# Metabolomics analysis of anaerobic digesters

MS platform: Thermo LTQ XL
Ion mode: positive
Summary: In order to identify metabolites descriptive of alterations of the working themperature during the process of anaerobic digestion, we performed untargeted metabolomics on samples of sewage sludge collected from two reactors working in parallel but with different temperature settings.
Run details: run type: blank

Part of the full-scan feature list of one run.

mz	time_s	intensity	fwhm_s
307.488	1030	8.6e3	23
436.254	1030	8.3e3	8
391.224	1030	6.6e3	6
158.996	1031	2.0e5	50
146.095	1031	1.3e4	11
171.149	1032	7.1e4	577
59.067	1032	7.9e3	30
139.990	1032	6.4e3	6
153.090	1033	1.1e4	32
222.004	1033	1.1e4	17
411.321	1033	1.0e4	46
325.072	1034	1.2e4	20
227.001	1034	1.0e4	18
365.157	1034	9.8e3	10
167.110	1034	8.4e3	42
165.109	1035	2.0e5	37
130.158	1035	1.3e5	87
193.143	1035	7.1e3	12
158.012	1036	1.5e5	46
181.978	1036	1.4e4	87
459.350	1036	1.1e4	17
168.122	1036	8.8e3	15
182.947	1036	8.4e3	12
330.897	1036	6.8e3	10
77.071	1037	1.9e4	53
139.990	1038	7.1e3	11
112.896	1039	2.5e4	11
163.132	1039	6.0e3	12
268.102	1040	1.2e4	34
200.019	1041	2.5e4	12
358.012	1041	1.1e4	23
165.109	1042	1.7e5	8
164.106	1042	6.1e4	7
286.106	1042	1.1e4	7
200.019	1043	3.2e4	10
200.027	1043	3.0e4	54
98.975	1043	1.9e4	12
79.990	1043	1.4e4	4
105.042	1043	9.1e3	8
286.108	1044	1.4e4	14
165.115	1044	1.3e4	72
59.059	1046	3.9e4	18
200.027	1046	2.9e4	21
114.091	1046	1.5e4	10
288.117	1046	1.3e4	21
131.162	1046	1.1e4	21
302.305	1046	9.7e3	38
267.172	1046	8.5e3	6
356.472	1046	7.6e3	8
200.105	1046	6.0e3	7
474.975	1047	1.2e4	8
199.180	1047	1.0e4	10
109.076	1047	8.5e3	21
166.106	1048	1.1e5	36
241.528	1048	1.9e4	6
204.141	1048	1.5e4	12
200.028	1048	1.3e4	13
365.157	1048	1.1e4	9
158.988	1048	1.1e4	5
195.122	1048	6.1e3	8
164.106	1049	4.6e4	6
98.975	1049	1.6e4	14
207.159	1050	1.1e4	37
289.113	1051	7.7e3	7
321.957	1051	7.6e3	27
325.072	1052	1.7e4	21
194.542	1052	7.8e3	75
219.017	1054	2.6e5	59
112.895	1054	2.4e4	12
326.067	1054	1.4e4	25
185.021	1054	1.2e4	5
100.112	1054	6.3e3	12
165.109	1055	1.8e5	11
199.941	1056	6.5e3	11
77.071	1057	2.2e4	17
98.975	1057	1.7e4	15
164.119	1057	1.2e4	16
150.094	1057	1.1e4	72
356.472	1057	8.4e3	13
223.010	1057	8.1e3	8
391.224	1057	5.6e3	9
158.012	1057	1.1e5	68
330.336	1057	1.1e4	29
168.122	1057	8.5e3	5
69.044	1058	1.0e4	19
277.477	1058	9.0e3	13
183.975	1058	8.3e3	16
183.061	1058	7.3e3	6
165.109	1059	2.0e5	5
287.116	1059	1.0e5	12
158.985	1059	1.8e4	31
200.029	1059	1.4e4	10
456.350	1059	9.4e3	9
278.955	1059	8.7e3	17
139.990	1059	8.5e3	25
180.950	1059	7.9e3	13
194.541	1059	7.6e3	10
415.324	1059	7.4e3	6
164.106	1060	4.6e4	14
146.094	1060	1.4e4	27
317.988	1060	7.9e3	13
243.287	1061	1.1e4	25
222.004	1061	1.1e4	13
118.086	1062	2.0e4	13
105.042	1062	8.3e3	9
302.305	1062	7.3e3	13
164.098	1063	1.0e4	29
164.106	1064	6.1e4	20
298.994	1064	8.4e3	11
546.398	1065	1.3e4	78
81.987	1065	4.6e4	73
463.302	1065	1.5e4	26
286.105	1065	1.2e4	20
499.374	1065	9.3e3	7
321.130	1065	6.4e3	8
225.002	1066	1.0e4	48
191.022	1066	9.8e3	19
365.156	1066	9.6e3	7
155.154	1066	9.5e3	14
306.263	1066	8.5e3	12
163.132	1066	7.0e3	15
114.892	1067	1.2e4	29
202.019	1067	9.2e3	33
200.028	1069	1.3e4	7
164.140	1069	1.3e4	25
153.089	1069	8.0e3	20
567.328	1070	1.8e4	10
325.072	1070	1.7e4	18
98.975	1070	1.3e4	10
139.992	1070	8.7e3	12
330.336	1070	6.8e3	7
200.019	1071	2.4e4	18
267.171	1071	9.4e3	24
193.143	1071	8.5e3	26
109.076	1071	8.1e3	16
305.087	1071	6.5e3	4
164.079	1072	1.4e4	29
166.114	1072	1.3e4	29
59.053	1072	8.4e3	28
81.044	1072	5.8e3	9
398.001	1073	8.7e3	19
185.021	1073	7.4e3	14
268.097	1074	1.9e4	5
83.060	1074	1.3e4	37
411.321	1074	1.1e4	40
168.122	1074	7.9e3	12
146.093	1074	2.2e4	7
77.071	1074	2.0e4	13
268.102	1074	1.2e4	22
104.107	1074	9.9e3	8
183.061	1074	5.0e3	8
130.158	1075	1.2e5	153
112.895	1075	2.4e4	13
98.975	1075	1.6e4	12
358.012	1075	9.0e3	12
436.254	1075	8.0e3	7
123.093	1075	6.9e3	7
183.975	1075	6.8e3	7
259.059	1075	6.7e3	7
146.980	1077	2.3e4	9
146.094	1077	1.9e4	8
158.986	1077	1.3e4	17
107.055	1077	1.1e4	9
146.099	1077	1.0e4	12
377.007	1078	1.2e4	26
60.057	1078	1.2e4	13
298.994	1078	1.1e4	8
124.086	1078	1.1e4	71
378.322	1078	7.3e3	15
165.109	1079	2.0e5	11
144.981	1079	4.4e4	80
459.350	1079	9.1e3	14
164.099	1080	1.2e4	22
286.122	1080	1.2e4	24
326.066	1080	1.1e4	25
222.004	1080	9.8e3	23
503.376	1080	9.1e3	20
207.159	1080	8.2e3	15
117.113	1081	1.3e4	18
164.107	1082	8.3e4	11
325.072	1082	1.7e4	24
59.059	1082	3.8e4	6
286.107	1082	1.3e4	27
163.132	1082	8.3e3	15
193.143	1083	8.8e3	7
611.355	1083	7.6e3	18
286.119	1084	3.4e4	7
286.107	1084	1.6e4	23
480.279	1084	1.4e4	34
60.045	1084	1.1e4	7
195.122	1084	7.1e3	11
112.895	1085	2.5e4	5
164.118	1085	1.8e4	24
330.336	1086	1.1e4	9
139.990	1086	7.2e3	5
139.991	1087	9.1e3	15
306.264	1087	8.1e3	13
398.002	1087	7.6e3	15
256.951	1087	7.4e3	4
74.096	1088	1.6e5	63
358.368	1088	1.4e4	24
406.202	1088	1.1e4	12
164.079	1088	1.0e4	9
164.140	1088	9.3e3	7
180.950	1088	8.8e3	34
146.099	1088	7.4e3	6
391.224	1088	5.9e3	6
165.109	1089	2.2e5	16
164.117	1089	1.8e4	23
146.094	1090	1.6e4	9
61.047	1090	1.4e4	6
274.273	1090	8.3e3	4
98.975	1091	1.5e4	19
419.276	1091	1.4e4	90
56.049	1091	7.2e3	8
288.117	1092	1.5e4	41
155.154	1092	9.9e3	39
247.209	1092	6.1e3	8
168.960	1092	5.6e3	10
158.996	1093	1.4e5	29
59.059	1093	3.5e4	7
118.086	1093	2.0e4	9
120.966	1093	1.7e4	46
277.477	1093	1.0e4	11
114.091	1094	1.7e4	45
157.997	1094	5.2e3	8
268.103	1095	1.2e4	22
202.019	1095	9.3e3	43
194.540	1095	9.3e3	29
183.061	1095	7.2e3	8
436.253	1095	6.5e3	13
364.091	1096	2.1e4	13
77.071	1096	1.6e4	19
298.994	1096	1.0e4	12
184.045	1096	9.3e3	20
524.305	1096	8.9e3	12
105.042	1096	8.1e3	9
168.122	1096	7.4e3	14
153.090	1096	6.4e3	8
243.287	1097	1.2e4	71
157.999	1097	5.2e3	6
140.001	1098	3.5e5	3
81.044	1098	1.0e4	9
200.030	1098	7.7e3	16
60.045	1099	1.3e4	7
164.091	1099	6.6e3	8
104.107	1099	1.4e4	30
455.347	1100	2.1e4	13
268.098	1100	1.8e4	8
326.067	1100	1.7e4	22
321.130	1100	1.1e4	44
255.989	1100	1.0e4	24
109.076	1100	7.0e3	16
325.072	1102	2.3e4	26
120.966	1102	1.5e4	11
124.086	1102	1.4e4	20
164.129	1102	5.1e3	9
289.113	1103	9.2e3	41
195.122	1103	7.2e3	7
185.021	1103	6.9e3	8
180.994	1105	7.1e3	7
81.988	1106	4.6e4	9
59.062	1106	1.2e4	10
77.004	1106	5.9e3	14
158.985	1107	1.1e4	38
338.967	1107	1.1e4	18
503.376	1107	9.7e3	4
96.921	1107	7.8e3	7
90.525	1107	5.1e3	4
480.279	1108	1.1e4	14
274.274	1108	9.9e3	24
139.990	1108	8.7e3	28
326.067	1108	1.2e4	12
277.477	1108	9.9e3	8
153.090	1108	7.9e3	6
164.092	1108	7.6e3	12
256.951	1109	1.2e4	15
267.171	1109	7.0e3	10
165.109	1110	2.2e5	15
98.975	1110	1.5e4	9
286.107	1110	1.4e4	23
166.114	1110	1.3e4	10
459.350	1110	1.0e4	10
139.990	1110	9.5e3	17
233.078	1110	6.2e3	10
325.073	1111	1.4e4	8
240.999	1112	9.2e3	49
195.122	1112	7.5e3	9
158.996	1114	1.3e5	33
118.086	1115	3.4e4	10
286.118	1115	3.3e4	7
268.103	1115	1.1e4	15
207.159	1115	8.3e3	26
112.895	1116	2.5e4	32
200.041	1116	8.1e3	7
524.305	1116	7.3e3	21
398.001	1116	7.0e3	6
307.488	1116	6.8e3	8
69.044	1116	6.1e3	11
219.017	1117	1.5e5	59
164.103	1117	2.8e4	6
77.071	1117	2.0e4	14
81.520	1117	5.4e3	10
111.091	1117	5.4e3	7
64.015	1118	1.4e5	99
499.373	1118	8.1e3	11
184.045	1118	7.6e3	33
140.001	1119	2.8e5	4
222.004	1119	9.0e3	12
377.006	1119	7.8e3	21
164.095	1119	6.8e3	6
83.060	1120	1.1e4	13
146.099	1121	7.1e3	4
200.026	1122	2.3e4	13
164.079	1123	1.4e4	21
288.117	1123	1.1e4	21
200.019	1123	1.1e4	7
131.162	1124	8.9e3	27
358.367	1124	8.3e3	11
330.336	1124	8.1e3	13
199.001	1125	1.6e4	6
168.122	1125	6.4e3	6
181.028	1125	3.2e5	39
98.975	1125	1.7e4	15
326.067	1125	1.4e4	17
480.279	1125	1.2e4	18
208.990	1125	1.2e4	15
158.986	1125	1.1e4	40
241.528	1125	7.9e3	4
269.100	1125	6.4e3	7
202.027	1126	1.7e4	11
391.284	1126	1.5e4	21
82.970	1126	1.3e4	105
138.938	1126	1.3e4	30
66.148	1126	1.0e4	78
194.538	1126	9.7e3	25
274.273	1126	8.0e3	14
397.294	1126	6.1e3	8
306.263	1127	1.0e4	41
459.350	1127	9.0e3	9
166.114	1128	1.2e4	14
158.012	1129	8.2e4	45
567.327	1129	1.6e4	34
220.020	1129	9.8e3	24
164.106	1130	6.3e4	14
104.107	1130	1.1e4	10
199.180	1130	9.5e3	83
198.185	1131	2.9e4	127
286.120	1131	1.7e4	13
59.062	1131	5.8e3	12
100.112	1131	5.1e3	6
287.116	1132	9.8e4	75
139.990	1132	7.8e3	20
155.154	1133	8.3e3	22
326.068	1133	9.4e3	13
124.086	1133	8.8e3	26
105.042	1133	6.8e3	14
200.018	1134	1.2e4	12
193.143	1134	1.0e4	11
167.110	1134	9.9e3	9
200.029	1134	9.1e3	6
241.528	1134	8.8e3	7
80.993	1134	8.6e3	12
77.071	1135	1.5e4	22
172.152	1135	7.1e3	5
112.895	1136	2.8e4	27
141.005	1136	1.1e4	38
256.939	1136	1.1e4	38
255.989	1136	5.6e3	4
74.096	1137	1.2e5	33
398.002	1137	1.1e4	13
267.171	1137	8.3e3	41
240.999	1137	7.6e3	5
524.304	1137	6.9e3	6
278.955	1137	6.4e3	6
165.109	1138	2.5e5	45
98.975	1138	1.3e4	16
163.132	1138	1.1e4	7
104.107	1138	8.8e3	10
411.321	1138	8.8e3	23
338.967	1138	8.7e3	13
140.001	1139	2.7e5	6
200.026	1139	1.8e4	21
198.950	1139	1.0e4	10
194.538	1139	6.7e3	11
219.036	1140	6.1e3	7
197.955	1140	5.5e3	13
459.350	1141	8.7e3	30
153.089	1141	8.0e3	9
112.896	1142	1.7e4	6
139.990	1142	6.0e3	36
240.999	1142	8.7e3	7
277.104	1142	6.3e3	13
59.063	1142	5.7e3	8
120.966	1143	1.6e4	26
158.981	1143	5.7e3	7
200.019	1144	1.5e4	15
109.076	1144	9.9e3	46
507.327	1144	6.8e3	6
212.086	1145	8.4e3	12
